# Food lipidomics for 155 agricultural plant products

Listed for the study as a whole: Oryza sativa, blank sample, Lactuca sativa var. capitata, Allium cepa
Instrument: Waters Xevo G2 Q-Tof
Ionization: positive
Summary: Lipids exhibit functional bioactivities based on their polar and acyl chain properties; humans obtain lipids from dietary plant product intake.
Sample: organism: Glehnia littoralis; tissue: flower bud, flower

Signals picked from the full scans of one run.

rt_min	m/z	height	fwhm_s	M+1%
1.54	234.047	4.3e2	2	-
1.54	436.214	2.8e2	2	-
1.54	190.957	8.7e2	3	-
1.54	145.104	2.5e2	4	-
1.55	149.933	1.0e3	4	-
1.55	217.053	8.6e2	3	-
1.55	220.180	4.7e2	1	-
1.55	355.152	2.5e2	3	-
1.55	618.339	1.7e3	2	-
1.55	279.160	7.5e2	2	-
1.55	272.102	3.6e2	4	-
1.55	396.311	2.8e2	2	-
1.56	203.178	4.4e2	3	-
1.56	234.052	3.2e2	2	-
1.56	316.278	3.1e2	2	-
1.56	359.216	2.9e2	1	-
1.57	196.999	3.4e2	4	-
1.57	153.127	3.2e2	3	-
1.57	111.114	2.6e2	2	-
1.57	147.934	7.9e2	6	-
1.57	338.230	5.5e2	1	-
1.57	302.109	2.8e2	2	-
1.57	243.177	3.0e2	3	-
1.58	170.132	7.2e2	2	-
1.58	435.213	3.9e2	2	-
1.59	295.226	3.0e2	2	-
1.60	521.352	9.3e2	2	-
1.60	405.203	8.7e2	2	-
1.60	279.233	8.4e2	6	-
1.60	111.092	3.8e2	4	-
1.60	440.241	4.9e2	1	-
1.60	337.241	4.6e2	1	-
1.60	171.151	7.7e2	17	-
1.60	351.258	5.3e2	2	-
1.61	259.170	1.1e3	4	-
1.61	261.172	3.8e2	3	-
1.61	161.058	2.7e2	4	-
1.62	277.211	4.1e2	2	-
1.62	280.231	3.4e2	2	-
1.62	353.271	3.3e2	2	-
1.62	307.212	2.8e2	2	-
1.62	149.023	2.7e2	3	-
1.62	141.961	4.3e2	2	-
1.62	207.159	3.8e2	2	-
1.63	301.111	1.2e3	2	-
1.63	217.050	9.0e2	4	-
1.63	478.275	3.3e2	2	-
1.63	125.108	3.0e2	3	-
1.63	193.086	2.6e2	4	-
1.64	201.166	3.0e2	3	-
1.65	233.040	9.2e2	2	-
1.65	197.002	3.1e2	4	-
1.65	301.223	4.7e2	1	-
1.65	199.173	5.4e2	1	-
1.65	618.381	5.0e2	1	-
1.65	301.098	3.2e2	1	-
1.66	271.098	1.2e3	7	-
1.66	343.308	2.7e2	2	-
1.66	285.188	2.7e2	4	-
1.66	578.377	1.7e3	2	36
1.66	188.961	8.3e2	2	-
1.66	351.253	6.4e2	4	-
1.67	403.230	5.7e2	2	-
1.67	111.092	3.9e2	1	-
1.68	207.164	4.5e2	1	-
1.68	383.194	3.2e2	3	-
1.68	619.378	6.1e2	1	-
1.68	247.055	2.7e2	2	-
1.69	618.371	9.1e2	4	-
1.69	188.955	7.0e2	3	-
1.69	304.298	3.0e2	2	-
1.69	261.187	1.4e3	5	-
1.69	342.300	5.7e2	6	-
1.69	123.116	4.3e2	1	-
1.69	146.980	2.9e2	2	-
1.69	295.205	2.5e2	3	-
1.70	217.052	6.3e2	7	-
1.70	478.288	1.1e3	2	-
1.70	262.188	4.8e2	2	-
1.70	505.317	2.9e2	2	-
1.70	603.336	2.7e2	2	-
1.71	351.264	5.9e2	1	-
1.71	204.039	3.1e2	2	-
1.71	602.350	2.9e2	3	-
1.71	353.174	1.1e3	5	-
1.71	171.136	3.0e2	4	-
1.71	128.110	2.8e2	2	-
1.72	478.302	8.1e2	3	-
1.72	383.184	5.8e2	2	-
1.72	301.108	9.7e2	3	-
1.72	339.160	6.2e2	2	-
1.72	111.119	2.8e2	4	-
1.72	197.004	2.6e2	4	-
1.73	190.959	6.0e2	2	-
1.73	279.235	5.4e2	4	-
1.73	193.092	3.6e2	5	-
1.73	118.088	2.5e2	5	-
1.73	279.231	4.7e2	2	-
1.73	193.087	3.9e2	3	-
1.74	149.931	8.7e2	6	-
1.74	233.045	8.1e2	4	-
1.74	538.352	3.3e2	2	-
1.74	602.317	3.1e2	2	-
1.74	161.059	3.1e2	4	-
1.75	111.092	3.3e2	2	-
1.75	603.346	3.0e2	3	-
1.75	364.223	2.6e2	2	-
1.76	197.001	5.4e2	1	-
1.76	391.290	3.0e2	5	-
1.76	297.240	2.5e2	3	-
1.77	512.423	4.8e2	1	-
1.77	488.306	6.9e2	2	-
1.77	325.132	5.1e2	1	-
1.77	301.109	4.9e2	1	-
1.77	279.161	2.6e2	3	-
1.78	205.198	7.3e2	1	-
1.78	518.355	3.0e2	2	-
1.78	233.047	4.7e2	5	-
1.78	634.422	3.1e2	3	-
1.79	519.354	5.5e2	2	-
1.79	574.366	4.3e2	5	-
1.79	301.211	4.2e2	3	-
1.79	904.433	2.8e2	3	-
1.79	228.197	2.7e2	2	-
1.80	518.336	1.6e3	5	-
1.80	532.351	1.2e3	3	33
1.80	169.133	6.8e2	6	-
1.81	545.345	1.9e3	3	-
1.81	254.191	3.8e2	3	-
1.81	531.336	3.1e2	4	-
1.82	547.350	3.7e2	2	-
1.82	228.232	1.6e3	3	-
1.82	383.211	6.5e2	3	-
1.83	520.351	9.7e2	1	-
1.83	171.151	9.0e2	10	-
1.83	383.228	5.4e2	6	-
1.83	144.985	3.4e2	3	-
1.83	149.933	1.0e3	14	-
1.83	188.965	5.7e2	4	-
1.83	111.096	4.4e2	2	-
1.83	509.274	2.9e2	3	-
1.84	188.956	7.2e2	1	-
1.84	205.199	5.0e2	3	-
1.84	111.092	4.4e2	9	-
1.84	620.389	2.8e2	1	-
1.84	233.043	4.3e2	1	-
1.84	271.169	3.0e2	2	-
1.85	602.350	9.5e2	2	-
1.85	170.132	6.1e2	12	-
1.85	300.289	3.4e2	4	-
1.85	285.221	2.8e2	3	-
1.86	520.341	1.5e3	4	-
1.86	602.338	4.8e2	7	-
1.86	740.448	2.5e2	4	-
1.88	133.104	1.8e3	5	-
1.88	355.155	1.5e3	8	-
1.88	354.148	2.8e2	4	-
1.89	238.217	1.3e3	5	-
1.89	149.134	5.6e2	3	-
1.89	565.321	5.1e2	6	-
1.91	105.072	1.5e3	4	-
1.91	135.119	1.3e3	5	-
1.91	177.165	7.2e2	7	-
1.91	163.151	4.5e2	5	-
1.91	527.355	4.0e2	4	-
1.91	109.103	3.3e2	6	-
1.91	507.323	3.3e2	6	-
1.91	127.113	3.2e2	5	-
1.92	454.295	1.7e3	4	-
1.92	106.075	3.4e2	3	-
1.94	149.024	6.2e2	5	-
1.94	498.341	4.9e2	5	-
1.95	188.960	8.7e2	4	-
1.95	170.134	5.6e2	5	-
1.95	217.060	5.0e2	5	-
1.95	383.149	5.0e2	3	-
1.95	129.100	3.2e2	5	-
1.95	309.238	2.6e2	3	-
1.96	190.958	9.1e2	4	-
1.96	353.138	8.0e2	8	23
1.96	233.045	6.2e2	9	-
1.96	169.133	5.6e2	5	-
1.96	319.288	3.9e2	4	-
1.96	301.216	3.9e2	3	-
1.96	383.157	3.1e2	4	-
1.97	393.277	9.9e2	3	-
1.97	367.157	4.9e2	3	-
1.97	193.090	3.1e2	3	-
1.97	391.282	2.9e2	2	-
1.98	582.366	1.3e3	3	-
1.98	353.270	1.2e3	4	-
1.98	523.355	1.1e3	5	-
1.99	149.929	9.0e2	1	-
1.99	118.089	3.8e2	1	-
1.99	452.244	3.1e2	3	-
1.99	259.174	2.8e2	4	-
1.99	153.129	1.1e3	4	-
1.99	279.161	2.5e2	3	-
2.00	217.051	1.2e3	1	-
2.00	524.301	1.2e3	3	-
